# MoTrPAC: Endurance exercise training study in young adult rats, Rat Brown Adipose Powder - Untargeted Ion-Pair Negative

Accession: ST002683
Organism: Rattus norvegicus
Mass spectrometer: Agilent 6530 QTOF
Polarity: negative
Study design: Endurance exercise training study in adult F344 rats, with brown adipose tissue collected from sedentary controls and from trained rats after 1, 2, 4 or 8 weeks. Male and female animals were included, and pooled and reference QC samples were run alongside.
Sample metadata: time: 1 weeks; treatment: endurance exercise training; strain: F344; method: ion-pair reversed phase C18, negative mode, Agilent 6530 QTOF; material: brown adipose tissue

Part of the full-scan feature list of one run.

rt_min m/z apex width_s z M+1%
0.15 370.915 2.5e3 5 - -
0.19 692.915 2.1e3 21 - -
0.19 698.944 2.0e3 9 - -
0.25 362.292 2.5e3 7 - -
0.34 594.935 2.2e3 8 - -
0.37 119.036 3.9e3 6 - -
0.40 478.980 2.0e3 10 - -
0.42 452.918 2.1e3 12 - -
0.44 528.903 2.1e3 39 - -
0.45 492.948 2.9e3 47 - -
0.47 358.962 2.1e3 32 - -
0.49 552.885 2.5e3 20 1 30
0.49 640.955 2.1e3 16 - -
0.49 628.873 2.0e3 35 - -
0.52 450.921 2.6e3 32 - -
0.52 658.934 2.4e3 10 - -
0.54 245.034 2.7e3 42 - -
0.55 638.962 2.8e3 12 - -
0.55 370.913 2.5e3 19 - -
0.57 452.912 2.7e3 12 - -
0.59 550.888 2.6e3 28 - -
0.60 382.983 2.2e3 30 - -
0.60 634.920 2.1e3 11 - -
0.70 552.884 2.3e3 7 1 40
0.72 618.921 2.2e3 38 - -
0.74 600.954 2.5e3 40 - -
0.74 442.968 2.1e3 23 - -
0.75 536.917 2.6e3 51 - -
0.75 562.985 2.4e3 18 - -
0.75 634.885 2.3e3 18 - -
0.75 734.896 2.1e3 13 - -
0.77 616.926 3.3e3 16 - -
0.77 484.973 2.0e3 19 - -
0.80 452.917 2.4e3 19 1 43
0.80 620.999 2.0e3 17 - -
0.82 604.973 2.0e3 23 - -
0.87 545.009 2.4e3 15 - -
0.87 1037.931 2.4e3 23 - -
0.90 99.926 2.2e3 6 - -
0.92 532.925 2.7e3 6 - -
0.93 692.920 2.0e3 15 - -
0.93 674.943 2.0e3 9 - -
0.95 116.929 9.8e3 24 - -
0.98 476.963 6.7e3 7 - -
1.00 683.988 9.1e3 9 - -
1.03 816.983 9.0e3 6 - -
1.05 1020.964 1.0e4 4 - -
1.05 1118.946 7.9e3 5 - -
1.05 1198.952 7.3e3 4 - -
1.05 839.097 5.6e3 4 - -
1.05 937.078 5.1e3 4 - -
1.05 823.121 4.3e3 4 - -
1.05 858.954 4.2e3 7 - -
1.05 1178.963 4.0e3 4 - -
1.05 1035.057 3.3e3 4 - -
1.07 1116.947 9.3e3 5 - -
1.07 1050.916 8.2e3 4 - -
1.07 398.995 8.2e3 5 - -
1.07 479.122 8.0e3 5 - -
1.07 1132.923 7.7e3 6 - -
1.07 757.091 7.6e3 5 - -
1.07 968.909 6.8e3 5 - -
1.07 872.926 6.7e3 5 - -
1.07 1134.923 6.7e3 4 - -
1.07 577.104 6.6e3 5 - -
1.07 921.103 5.7e3 4 - -
1.07 855.073 5.3e3 4 - -
1.07 1019.083 5.1e3 4 - -
1.07 692.937 4.4e3 4 - -
1.07 970.907 4.1e3 4 - -
1.08 690.940 7.5e3 5 - -
1.08 1052.915 6.5e3 4 - -
1.08 788.921 5.4e3 4 - -
1.08 1124.968 5.4e3 5 - -
1.10 404.020 1.0e4 5 - -
1.10 1122.966 1.0e4 5 - -
1.10 354.958 8.9e3 5 - -
1.10 1155.925 8.7e3 5 - -
1.10 1042.962 8.5e3 5 - -
1.10 895.924 8.4e3 4 - -
1.10 715.936 7.6e3 5 - -
1.10 814.917 7.5e3 5 - -
1.10 994.906 6.8e3 4 - -
1.10 977.931 6.8e3 5 - -
1.10 675.086 6.6e3 5 - -
1.10 618.956 5.6e3 7 - -
1.10 732.909 5.5e3 4 - -
1.10 911.899 5.4e3 4 - -
1.10 535.949 4.3e3 4 - -
1.15 322.998 6.2e3 3 - -
1.15 329.084 5.1e3 5 - -
1.17 236.066 6.0e3 4 - -
1.22 239.077 6.5e3 3 - -
1.22 284.099 3.2e3 5 - -
1.22 171.077 2.1e3 6 - -
1.23 242.080 9.7e3 4 - -
1.23 214.048 8.9e3 8 - -
1.23 271.004 7.9e3 3 - -
1.23 286.978 5.8e3 3 - -
1.25 383.109 5.5e3 4 - -
